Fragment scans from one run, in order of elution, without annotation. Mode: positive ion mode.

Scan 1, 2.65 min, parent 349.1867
349.183 (999) | 266.048 (84) | 255.919 (75) | 308.771 (73) | 171.080 (71)
302.047 (70) | 329.137 (70) | 313.141 (69) | 286.924 (66) | 304.026 (66)
283.110 (65) | 346.268 (65) | 131.055 (64) | 312.894 (64) | 303.141 (62)
177.074 (61) | 269.036 (61) | 268.948 (60)

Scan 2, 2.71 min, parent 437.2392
437.236 (999) | 251.213 (95) | 294.150 (84) | 392.988 (83) | 350.865 (81)
277.074 (75) | 235.128 (72) | 301.304 (72) | 310.052 (70) | 257.115 (69)
341.058 (69) | 250.066 (67) | 256.056 (66) | 264.077 (64) | 303.096 (64)
375.074 (64) | 391.856 (64) | 304.887 (63)

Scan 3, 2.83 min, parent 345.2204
345.218 (999) | 343.201 (219) | 285.197 (73) | 105.070 (65) | 257.126 (64)
185.110 (47) | 343.253 (46) | 223.147 (45) | 265.116 (38) | 306.060 (34)
212.098 (34) | 292.096 (34) | 143.188 (33) | 306.124 (33) | 325.123 (33)
330.172 (32) | 280.981 (31) | 284.012 (31)

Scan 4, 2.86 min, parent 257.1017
257.099 (999) | 219.102 (221) | 237.110 (139) | 188.180 (109) | 219.947 (101)
205.042 (94) | 207.173 (94) | 107.085 (92) | 218.933 (92) | 227.032 (92)
101.950 (85) | 166.062 (85) | 109.033 (82) | 184.777 (82) | 137.095 (80)
227.128 (80) | 199.106 (78) | 242.938 (76)

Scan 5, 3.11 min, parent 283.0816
281.137 (999) | 283.080 (732) | 239.089 (178) | 205.131 (48) | 240.094 (47)
249.149 (46) | 167.110 (43) | 280.997 (42) | 111.044 (41)

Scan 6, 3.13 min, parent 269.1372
269.134 (999) | 156.075 (135) | 61.962 (104) | 131.094 (102) | 127.035 (95)
193.122 (93) | 214.080 (90) | 236.118 (88) | 206.183 (82) | 223.150 (82)
267.153 (81) | 137.091 (79) | 141.050 (77) | 216.941 (75) | 125.095 (74)
167.035 (74) | 199.075 (74) | 267.127 (72)

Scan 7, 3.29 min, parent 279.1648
203.104 (999) | 204.109 (212) | 277.197 (91) | 101.999 (81) | 62.975 (74)
277.138 (69) | 157.059 (68) | 209.083 (65) | 219.144 (59) | 205.042 (58)
277.160 (58) | 155.025 (54) | 212.989 (52) | 263.192 (52) | 163.886 (51)
183.913 (51) | 100.078 (50) | 104.045 (50)

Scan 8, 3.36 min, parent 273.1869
273.185 (999) | 271.188 (284) | 231.173 (168) | 203.108 (116) | 230.119 (106)
213.164 (105) | 204.111 (88) | 135.057 (79) | 173.982 (74) | 265.321 (74)
210.103 (72) | 271.243 (72) | 205.099 (71) | 228.910 (71) | 185.013 (70)
185.099 (70) | 243.112 (70) | 175.076 (68)

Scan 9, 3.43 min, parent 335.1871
333.202 (999) | 333.166 (476) | 316.201 (351) | 207.090 (331) | 179.966 (322)
161.965 (264) | 312.919 (254) | 109.070 (250) | 129.091 (250) | 199.110 (245)
232.168 (245) | 236.993 (245) | 239.112 (245) | 257.979 (245) | 293.175 (245)
91.060 (240) | 154.114 (240) | 251.292 (240)

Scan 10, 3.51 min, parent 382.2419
382.238 (999) | 379.248 (242) | 318.243 (134) | 380.251 (113) | 303.201 (108)
160.040 (88) | 169.094 (80) | 259.139 (79) | 153.058 (77) | 339.114 (77)
195.110 (71) | 263.134 (71) | 350.724 (70) | 368.683 (70) | 372.392 (70)
252.132 (67) | 266.139 (67) | 109.072 (66)

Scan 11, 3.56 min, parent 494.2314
494.227 (999) | 492.216 (151) | 277.227 (114) | 297.107 (94) | 491.239 (86)
480.247 (85) | 394.880 (80) | 256.180 (78) | 354.007 (78) | 329.180 (76)
367.862 (76) | 371.107 (73) | 145.100 (72) | 319.239 (72) | 475.691 (72)
475.808 (72) | 175.076 (71) | 333.034 (71)

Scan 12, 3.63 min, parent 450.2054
450.203 (999) | 314.103 (31) | 448.178 (24) | 370.879 (23) | 178.971 (20)
236.299 (20) | 406.245 (20) | 398.456 (20) | 133.001 (19) | 174.037 (19)
253.147 (19) | 447.707 (19) | 448.285 (19) | 179.064 (18) | 320.870 (18)
371.908 (18) | 373.195 (18) | 289.140 (18)

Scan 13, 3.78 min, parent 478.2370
478.232 (999) | 311.095 (130) | 200.070 (93) | 401.240 (92) | 476.271 (92)
164.927 (86) | 476.201 (85) | 368.328 (80) | 414.231 (80) | 375.452 (79)
320.157 (76) | 388.828 (73) | 432.512 (73) | 400.242 (72) | 436.159 (72)
444.848 (72) | 73.067 (70) | 316.110 (69)

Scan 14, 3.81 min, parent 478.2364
478.233 (999) | 476.255 (34) | 243.752 (22) | 215.828 (21) | 372.404 (19)
453.203 (19) | 314.213 (19) | 386.673 (18) | 254.171 (18) | 468.236 (18)
476.219 (18) | 341.158 (18) | 411.122 (18) | 270.976 (17) | 273.077 (17)
296.891 (17) | 373.838 (17) | 452.826 (17)

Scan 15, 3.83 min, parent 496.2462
496.242 (999) | 494.215 (402) | 288.924 (66) | 478.234 (57) | 479.236 (52)
361.170 (49) | 399.891 (48) | 420.395 (48) | 312.377 (47) | 164.067 (45)
240.086 (45) | 490.124 (44) | 416.966 (43) | 256.136 (42) | 335.210 (42)
444.138 (42) | 249.126 (42) | 240.148 (41)

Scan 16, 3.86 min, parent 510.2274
510.223 (999) | 492.214 (143) | 336.061 (117) | 260.087 (99) | 493.217 (85)
338.059 (61) | 462.195 (47) | 494.210 (37) | 460.189 (36) | 437.183 (35)
230.128 (35) | 493.256 (34) | 204.150 (32) | 466.163 (32) | 461.193 (32)
508.192 (32) | 295.055 (31) | 250.062 (29)

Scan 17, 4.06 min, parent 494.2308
494.228 (999) | 492.214 (128) | 492.298 (41) | 478.239 (41) | 239.794 (33)
358.980 (33) | 165.094 (32) | 173.083 (32) | 441.492 (30) | 186.022 (30)
466.989 (30) | 384.848 (29) | 149.061 (29) | 143.074 (28) | 267.140 (28)
315.100 (28) | 164.070 (27) | 385.020 (27)

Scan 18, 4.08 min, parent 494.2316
494.228 (999) | 492.212 (187) | 492.341 (83) | 288.936 (78) | 306.952 (61)
415.894 (61) | 330.974 (60) | 468.155 (55) | 491.335 (55) | 253.189 (54)
269.158 (54) | 227.062 (53) | 289.181 (52) | 446.717 (52) | 300.117 (51)
304.909 (51) | 410.396 (51) | 427.654 (50)

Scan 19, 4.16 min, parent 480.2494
480.247 (999) | 478.236 (706) | 215.957 (42) | 219.210 (39) | 408.149 (39)
362.222 (38) | 448.246 (37) | 290.113 (36) | 422.439 (36) | 476.256 (35)
458.110 (34) | 244.965 (34) | 437.844 (34) | 309.076 (33) | 337.045 (33)
353.922 (32) | 381.296 (32) | 409.844 (32)

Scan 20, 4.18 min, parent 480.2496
480.246 (999) | 478.234 (819) | 219.095 (34)

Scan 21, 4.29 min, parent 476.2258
184.077 (999) | 181.148 (942) | 276.138 (884) | 294.185 (884) | 164.085 (845)
241.096 (845) | 341.706 (845) | 436.320 (845) | 365.176 (826) | 380.727 (826)
460.251 (826) | 473.332 (826) | 144.995 (807) | 351.156 (807) | 450.251 (807)
319.371 (768) | 386.845 (768) | 418.866 (768)

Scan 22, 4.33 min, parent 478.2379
478.232 (999) | 476.219 (169) | 475.319 (41) | 415.751 (34) | 456.114 (33)
327.136 (33) | 265.143 (32) | 453.168 (32) | 414.292 (31) | 261.120 (30)
392.167 (28) | 461.250 (28) | 279.202 (28) | 399.708 (28) | 458.813 (28)
263.137 (27) | 414.219 (27) | 277.903 (27)

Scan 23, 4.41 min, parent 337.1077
337.103 (999) | 257.983 (142) | 290.221 (113) | 335.225 (112) | 219.142 (108)
255.124 (100) | 318.255 (96) | 263.202 (94) | 289.130 (94) | 135.094 (91)
149.022 (89) | 258.976 (89) | 139.133 (88) | 166.103 (88) | 241.086 (88)
282.936 (88) | 321.919 (88) | 299.191 (86)

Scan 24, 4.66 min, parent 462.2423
462.237 (999) | 275.183 (47) | 381.217 (46) | 155.117 (43) | 219.108 (42)
394.453 (41) | 454.233 (41) | 460.253 (41) | 162.057 (40) | 323.135 (39)
285.147 (38) | 290.903 (38) | 300.883 (38) | 331.877 (38) | 411.009 (38)
363.891 (38) | 400.023 (37) | 457.459 (37)

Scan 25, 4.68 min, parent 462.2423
462.240 (999) | 460.228 (19) | 219.091 (8) | 256.025 (8) | 210.054 (7)
344.946 (7) | 459.242 (7) | 437.095 (6) | 211.211 (6) | 460.298 (6)
340.162 (6) | 216.865 (6) | 223.858 (6) | 350.124 (5) | 422.807 (5)
436.051 (5) | 320.970 (5) | 332.987 (5)

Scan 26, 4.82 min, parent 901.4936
462.238 (999) | 463.241 (300) | 464.233 (266) | 465.238 (81) | 259.056 (60)
829.761 (60) | 461.879 (54) | 503.290 (54) | 442.240 (53) | 579.764 (53)
420.979 (52) | 56.890 (48) | 345.158 (47) | 795.431 (47) | 480.840 (46)
794.713 (46) | 157.101 (44) | 204.059 (44)

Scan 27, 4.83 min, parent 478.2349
478.231 (999) | 474.910 (12) | 437.789 (11) | 476.292 (11) | 202.896 (11)
303.204 (11) | 448.195 (10) | 461.871 (10) | 426.843 (10) | 177.086 (10)
420.281 (10) | 338.230 (10) | 357.924 (10) | 372.930 (10) | 295.740 (10)
385.285 (10) | 283.164 (9) | 418.194 (9)

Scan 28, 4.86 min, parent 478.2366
478.232 (999) | 279.192 (21) | 476.225 (20) | 419.474 (15) | 381.322 (12)
411.809 (12) | 374.893 (12) | 406.225 (12) | 469.905 (12) | 227.107 (12)
417.214 (12) | 292.045 (11) | 325.084 (11) | 364.188 (11) | 371.874 (11)
212.870 (11) | 364.442 (11) | 410.900 (11)

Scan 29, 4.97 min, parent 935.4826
478.234 (999) | 480.231 (378) | 479.236 (299) | 481.233 (100)

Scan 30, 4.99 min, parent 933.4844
478.235 (999) | 480.232 (317) | 479.237 (254) | 481.234 (62)

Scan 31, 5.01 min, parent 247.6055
239.122 (999) | 216.114 (502) | 221.014 (426) | 204.082 (390) | 227.022 (372)
205.097 (367) | 196.109 (360) | 174.126 (355) | 245.045 (355) | 153.006 (349)
224.109 (343) | 214.107 (337) | 193.116 (331) | 230.117 (331) | 159.023 (325)
223.051 (325) | 232.771 (325) | 234.104 (325)

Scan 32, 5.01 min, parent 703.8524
475.224 (999) | 475.727 (784) | 476.224 (777) | 424.225 (326) | 476.725 (292)
477.221 (243) | 438.170 (136) | 477.723 (112) | 425.225 (106) | 456.246 (102)
494.198 (102) | 496.197 (91) | 432.199 (90) | 458.244 (85) | 164.070 (84)
439.170 (84) | 703.847 (84) | 410.176 (72)

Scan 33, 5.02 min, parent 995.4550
540.203 (999) | 478.231 (490) | 494.199 (479) | 432.196 (428) | 438.171 (423)
542.202 (344) | 541.201 (235) | 440.167 (234) | 496.194 (233) | 543.200 (141)
456.182 (136) | 546.203 (136) | 439.173 (135) | 495.203 (117) | 435.184 (107)
536.189 (105) | 995.449 (99) | 479.245 (95)

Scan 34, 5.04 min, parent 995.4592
540.204 (999) | 478.233 (568) | 494.195 (559) | 438.170 (513) | 432.197 (417)
542.201 (392) | 541.203 (359) | 440.169 (233) | 496.197 (196) | 439.177 (177)
543.197 (158) | 495.197 (140) | 434.199 (124) | 294.179 (85) | 480.223 (82)
295.156 (75) | 435.200 (75) | 441.170 (68)

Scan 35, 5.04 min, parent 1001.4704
478.232 (999) | 480.230 (375) | 479.235 (221) | 542.199 (189) | 540.201 (151)
546.218 (123) | 494.196 (112) | 481.229 (86) | 434.199 (77) | 439.170 (75)
438.172 (67) | 440.169 (63) | 547.224 (62) | 543.201 (58) | 496.206 (56)
497.192 (49) | 495.199 (49) | 441.175 (46)

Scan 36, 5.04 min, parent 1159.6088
475.223 (999) | 476.222 (854) | 476.723 (495) | 475.726 (453) | 704.346 (350)
703.848 (339) | 702.844 (289) | 703.349 (230) | 704.845 (201) | 477.224 (192)
705.344 (110) | 456.254 (96) | 478.219 (95) | 494.196 (93) | 458.251 (86)
705.841 (86) | 477.727 (76) | 932.459 (75)

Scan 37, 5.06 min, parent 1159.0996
476.224 (999) | 475.224 (928) | 703.844 (510) | 475.726 (498) | 476.726 (441)
702.845 (310) | 704.346 (241) | 703.346 (198) | 477.225 (164) | 704.849 (150)
477.723 (113) | 705.348 (107) | 494.197 (81) | 705.843 (54) | 456.251 (44)
496.191 (42) | 424.221 (42) | 706.349 (41)

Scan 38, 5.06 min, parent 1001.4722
478.232 (999) | 480.230 (352) | 479.234 (263) | 542.203 (191) | 546.218 (154)
481.232 (138) | 541.211 (91) | 540.199 (78) | 440.168 (69) | 543.201 (62)
497.194 (54) | 438.174 (48) | 548.221 (47) | 442.173 (43) | 494.188 (43)
495.195 (41) | 435.199 (40) | 482.226 (40)

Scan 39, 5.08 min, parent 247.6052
230.117 (999) | 214.102 (746) | 232.094 (515) | 216.120 (481) | 239.122 (417)
205.099 (357) | 241.100 (341) | 223.107 (335) | 239.095 (321) | 192.109 (293)
147.042 (256) | 202.103 (248) | 217.126 (248) | 165.052 (234) | 205.016 (211)
148.988 (205)

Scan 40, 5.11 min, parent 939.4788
480.233 (999) | 478.234 (673) | 481.235 (335) | 479.238 (334) | 482.236 (48)

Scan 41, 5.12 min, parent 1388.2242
475.224 (999) | 476.223 (824) | 475.727 (481) | 476.723 (408) | 477.221 (285)
702.843 (195) | 703.843 (187) | 704.349 (177) | 931.969 (150) | 932.469 (148)
704.845 (140) | 703.347 (134) | 930.466 (83) | 930.974 (80) | 456.255 (79)
477.725 (79) | 706.342 (74) | 931.458 (65)

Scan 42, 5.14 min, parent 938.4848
478.234 (999) | 480.232 (996) | 479.237 (519) | 481.234 (240) | 482.237 (42)

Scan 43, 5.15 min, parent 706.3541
475.224 (999) | 476.224 (675) | 475.726 (489) | 424.224 (381) | 477.218 (370)
476.726 (329) | 704.847 (199) | 438.166 (163) | 494.196 (147) | 477.721 (139)
495.209 (138) | 432.195 (131) | 703.351 (123) | 702.847 (115) | 457.256 (95)
440.170 (94) | 703.842 (89) | 458.237 (86)

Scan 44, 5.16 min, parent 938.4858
478.233 (999) | 480.231 (935) | 479.237 (537) | 481.233 (251) | 482.236 (48)

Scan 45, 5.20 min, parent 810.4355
478.234 (999) | 480.231 (345) | 479.235 (184) | 496.203 (128) | 412.174 (120)
440.162 (116) | 312.189 (114) | 481.224 (105) | 806.417 (104) | 494.199 (102)
351.200 (98) | 429.186 (95) | 202.017 (93) | 195.090 (90) | 271.130 (86)
413.186 (75) | 154.200 (74) | 482.226 (74)

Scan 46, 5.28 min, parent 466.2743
466.268 (999) | 464.238 (305) | 463.243 (132) | 424.219 (43) | 421.154 (39)
402.251 (35) | 241.111 (34) | 289.045 (33) | 226.957 (31) | 426.851 (31)
166.085 (30) | 309.103 (30) | 432.210 (30) | 374.400 (30) | 135.001 (29)
235.061 (29) | 372.140 (29) | 451.238 (29)

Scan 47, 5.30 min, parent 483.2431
480.233 (999) | 481.235 (854)

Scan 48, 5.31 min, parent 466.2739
466.269 (999) | 464.238 (254) | 463.250 (112) | 315.198 (44) | 390.674 (31)
230.035 (29) | 285.880 (29) | 436.724 (29) | 194.163 (28) | 381.823 (27)
176.983 (27) | 275.222 (27) | 435.843 (26) | 270.282 (26) | 432.214 (26)
290.211 (25) | 402.008 (25) | 463.948 (25)

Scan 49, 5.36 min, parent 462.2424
427.227 (999) | 462.237 (827) | 428.229 (301) | 459.254 (178) | 203.046 (150)
221.055 (99) | 220.055 (89) | 460.217 (89) | 426.230 (88) | 185.039 (80)
136.079 (76) | 429.231 (72) | 158.028 (61) | 381.217 (61) | 202.049 (60)
185.017 (55) | 134.055 (55) | 166.056 (55)

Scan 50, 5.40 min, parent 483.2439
480.231 (999) | 481.234 (571)

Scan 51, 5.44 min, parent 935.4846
478.232 (999) | 480.229 (312) | 479.236 (270) | 481.229 (98)

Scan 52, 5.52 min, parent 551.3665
551.364 (999) | 295.160 (570) | 313.169 (358) | 263.135 (343) | 281.144 (219)
314.170 (103) | 299.152 (102) | 331.180 (92) | 296.159 (88) | 282.140 (54)
265.155 (53) | 251.129 (51) | 280.195 (44) | 300.155 (44) | 473.314 (40)
243.000 (38) | 264.139 (38) | 275.147 (38)

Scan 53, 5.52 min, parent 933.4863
478.234 (999) | 479.238 (301) | 480.232 (271) | 481.235 (86)

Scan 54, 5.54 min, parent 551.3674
551.362 (999) | 295.158 (548) | 313.168 (535) | 263.132 (342) | 281.142 (252)
299.154 (132) | 296.161 (111) | 331.183 (104) | 314.174 (59) | 282.143 (51)
264.138 (47) | 265.145 (41) | 251.133 (37) | 275.198 (28) | 279.193 (28)
315.177 (28) | 537.370 (26) | 332.180 (25)

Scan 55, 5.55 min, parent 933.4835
478.233 (999) | 480.231 (342) | 479.236 (253) | 481.231 (84)

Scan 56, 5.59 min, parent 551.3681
551.363 (999) | 295.159 (599) | 313.170 (438) | 263.133 (423) | 281.143 (200)
264.136 (110) | 296.163 (109) | 331.181 (85) | 299.154 (80) | 282.148 (65)
314.174 (58) | 251.135 (39) | 269.142 (31) | 265.145 (28)

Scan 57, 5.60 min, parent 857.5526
301.175 (999) | 857.552 (376) | 478.234 (253) | 302.178 (240) | 573.350 (157)
579.360 (150) | 295.160 (144) | 480.231 (115) | 551.368 (99) | 853.535 (93)
846.972 (89) | 313.175 (88) | 479.238 (88) | 467.271 (82) | 574.345 (81)
465.241 (80) | 580.381 (71) | 552.372 (69)

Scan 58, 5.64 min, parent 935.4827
478.232 (999) | 480.233 (305) | 479.235 (187) | 481.235 (63)

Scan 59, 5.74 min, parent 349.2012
349.199 (999) | 311.133 (128) | 347.182 (119) | 145.885 (97) | 247.219 (89)
236.069 (88) | 217.160 (80) | 235.144 (79) | 279.104 (77) | 304.151 (77)
115.043 (76) | 292.150 (76) | 175.144 (74) | 293.035 (74) | 181.132 (73)
274.120 (73) | 313.990 (71) | 197.917 (70)

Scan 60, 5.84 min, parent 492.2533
492.248 (999) | 490.372 (80) | 464.102 (68) | 356.171 (64) | 392.215 (62)
467.087 (60) | 425.109 (51) | 435.867 (50) | 159.083 (49) | 195.026 (49)
450.195 (49) | 490.229 (48) | 243.068 (46) | 409.235 (46) | 234.186 (45)
443.165 (45) | 180.960 (44) | 432.164 (44)

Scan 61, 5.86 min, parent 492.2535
492.250 (999) | 490.372 (21) | 288.917 (15) | 447.180 (12) | 490.237 (11)
467.186 (10) | 185.053 (9) | 261.187 (9) | 265.915 (9) | 419.416 (9)
451.277 (9) | 237.122 (9) | 278.219 (9) | 356.194 (9) | 378.853 (9)
311.118 (8) | 349.000 (8) | 461.884 (8)

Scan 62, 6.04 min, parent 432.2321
432.230 (999) | 226.951 (7)

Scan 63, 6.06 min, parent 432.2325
432.230 (999) | 430.315 (6)

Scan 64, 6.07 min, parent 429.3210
429.322 (999) | 349.844 (363) | 379.303 (337) | 284.301 (318) | 427.257 (312)
427.295 (305) | 205.076 (299) | 304.314 (299) | 343.054 (286) | 119.092 (280)
363.163 (280) | 390.349 (280) | 149.093 (274) | 225.066 (274) | 165.086 (267)
263.121 (267) | 375.170 (261) | 426.046 (261)

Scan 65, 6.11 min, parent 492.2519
492.248 (999) | 288.926 (116) | 313.279 (112) | 490.267 (86) | 445.439 (80)
261.103 (79) | 376.088 (78) | 455.684 (76) | 460.536 (76) | 400.819 (71)
256.171 (70) | 361.873 (70) | 365.133 (68) | 439.202 (68) | 446.679 (68)
223.072 (67) | 363.185 (67) | 489.903 (66)

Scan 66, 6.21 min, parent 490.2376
490.235 (999) | 458.203 (10) | 488.363 (7) | 488.332 (6) | 226.951 (6)
159.928 (6) | 111.039 (6) | 162.024 (6) | 297.090 (6) | 377.212 (6)
463.240 (6) | 267.797 (5) | 426.720 (5) | 465.870 (5) | 278.195 (5)
107.049 (5) | 346.724 (5) | 377.112 (5)

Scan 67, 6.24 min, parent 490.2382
490.236 (999)

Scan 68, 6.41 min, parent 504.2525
504.249 (999) | 148.071 (153) | 444.234 (139) | 430.755 (101) | 438.773 (101)
251.137 (96) | 329.065 (96) | 464.994 (94) | 381.187 (89) | 281.138 (84)
148.991 (82) | 240.129 (82) | 303.128 (82) | 317.127 (82) | 421.222 (80)
156.077 (78) | 473.250 (78) | 359.194 (77)

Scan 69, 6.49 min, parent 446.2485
446.245 (999) | 443.334 (14) | 444.337 (13) | 426.273 (5) | 337.231 (5)

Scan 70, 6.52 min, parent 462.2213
462.215 (999) | 460.394 (380) | 127.042 (114) | 419.182 (104) | 155.072 (103)
348.843 (95) | 179.033 (89) | 229.072 (89) | 436.233 (89) | 232.936 (87)
135.082 (85) | 337.163 (84) | 358.893 (82) | 116.970 (78) | 280.747 (78)
363.200 (78) | 403.821 (78) | 418.251 (78)

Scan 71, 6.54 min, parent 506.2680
506.263 (999) | 504.249 (79) | 480.212 (38) | 422.238 (30) | 276.078 (29)
344.151 (29) | 155.993 (28) | 205.139 (28) | 234.018 (28) | 400.664 (27)
234.890 (26) | 391.187 (26) | 463.228 (26) | 462.212 (25) | 193.025 (25)
301.999 (25) | 464.218 (25) | 465.200 (25)

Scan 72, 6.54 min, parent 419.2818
419.276 (999) | 219.100 (176) | 375.216 (119) | 346.928 (118) | 385.233 (116)
235.094 (102) | 204.119 (96) | 177.070 (92) | 392.233 (90) | 151.117 (84)
350.898 (78) | 273.221 (72) | 375.186 (72) | 148.993 (70) | 385.859 (70)
169.043 (69) | 387.252 (69) | 229.118 (67)

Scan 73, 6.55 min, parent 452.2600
449.244 (999) | 450.246 (380) | 146.061 (95) | 127.111 (58) | 193.091 (57)
237.067 (57) | 111.125 (55) | 214.109 (54) | 200.003 (52) | 233.015 (52)
235.201 (50) | 288.143 (50) | 71.100 (49) | 218.059 (48) | 233.069 (48)
392.325 (45) | 448.239 (45) | 449.941 (45)

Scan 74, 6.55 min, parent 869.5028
446.243 (999) | 448.240 (393) | 447.247 (323) | 449.243 (95)

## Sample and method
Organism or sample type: Cyanobacteria
Mass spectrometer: maXis
Preparation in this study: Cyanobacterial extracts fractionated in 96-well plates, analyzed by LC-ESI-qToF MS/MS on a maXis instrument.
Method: LC-ESI-qToF MS/MS, maXis
Data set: Cyanobacteria
